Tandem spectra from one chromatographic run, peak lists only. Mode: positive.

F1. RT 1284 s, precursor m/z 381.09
strong (>30%): 363.0461
medium (5-30%): 362.3260 337.1559 345.1927 269.1160 235.1493 325.0410 339.1207 321.1459 353.0095
weak (<5%): 253.1075 364.0754 138.0862 319.2392

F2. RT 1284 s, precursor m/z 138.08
strong (>30%): 96.0271 96.9694 110.0392 120.9092 120.0519
medium (5-30%): 109.0341 110.9233 68.9785 116.9461 94.9193
weak (<5%): 55.8934

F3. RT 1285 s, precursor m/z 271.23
strong (>30%): 253.1465
medium (5-30%): 235.1687 215.1939 229.1314 243.0802 225.1389 254.2218 211.0966 183.1664 230.1136 132.9839 227.1612
weak (<5%): 201.2514 189.1550

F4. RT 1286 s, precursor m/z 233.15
strong (>30%): 215.1314 187.1007 190.9589
medium (5-30%): 173.0753 205.1131 177.0865 106.9377 171.1271 189.1615 144.9260 147.0213 159.0741 204.1424 119.0710

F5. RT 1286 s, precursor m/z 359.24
strong (>30%): 341.0965 342.1566
medium (5-30%): 323.2384 313.0099 327.1147 315.3392 299.2337 317.3306 271.1079 283.2445 300.0923
weak (<5%): 340.1508 221.1526 269.2938

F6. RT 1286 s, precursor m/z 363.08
strong (>30%): 345.0706
medium (5-30%): 344.0902 317.0705 327.2448 235.1361 319.1433 236.1297 318.1726 216.9993 346.0331 305.1911 303.0969 253.0347 179.2328

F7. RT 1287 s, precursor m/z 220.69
strong (>30%): 203.0929 201.9994 178.2198
medium (5-30%): 204.0281 192.1067 161.0463 179.1111 193.1268 164.9878 177.0387 175.0280 163.0792 146.9679 163.9185

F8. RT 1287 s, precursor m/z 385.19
strong (>30%): 367.1495 349.0295
medium (5-30%): 277.2948 339.1193 324.9750 341.2334 331.2610 227.1516
weak (<5%): 295.2359 340.1640 367.9471 257.0020 285.2925 312.7387

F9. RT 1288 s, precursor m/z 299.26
strong (>30%): 281.1326
medium (5-30%): 253.0885 281.9721 263.2262 271.0634 254.1595
weak (<5%): 257.2578 243.0727 239.2395 213.0781 241.1951 240.1508 267.0777

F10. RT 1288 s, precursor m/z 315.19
strong (>30%): 297.0849
medium (5-30%): 269.0920 241.0831 279.1657 255.2219 287.1878
weak (<5%): 272.9701 298.1077 219.1937 271.1688 229.1637 257.3025 184.8983 251.1810

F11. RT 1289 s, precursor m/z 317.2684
strong (>30%): 299.1296 281.1945
medium (5-30%): 271.1681 300.0656 257.2381 273.1923 275.2507 215.1147 261.0436
weak (<5%): 243.1342 175.0870 135.0547 217.0770 239.1114

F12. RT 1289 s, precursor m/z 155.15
strong (>30%): 113.8646 72.8983
medium (5-30%): 136.9948 112.9308 127.0169 108.9922 84.9648
weak (<5%): 112.0129 93.0094

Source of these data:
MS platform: 7T LTQ FT Ultra, Thermo Fisher Scientific
Run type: pooled QC
Method: reverse phase LC, positive ESI, FT-ICR
Dataset: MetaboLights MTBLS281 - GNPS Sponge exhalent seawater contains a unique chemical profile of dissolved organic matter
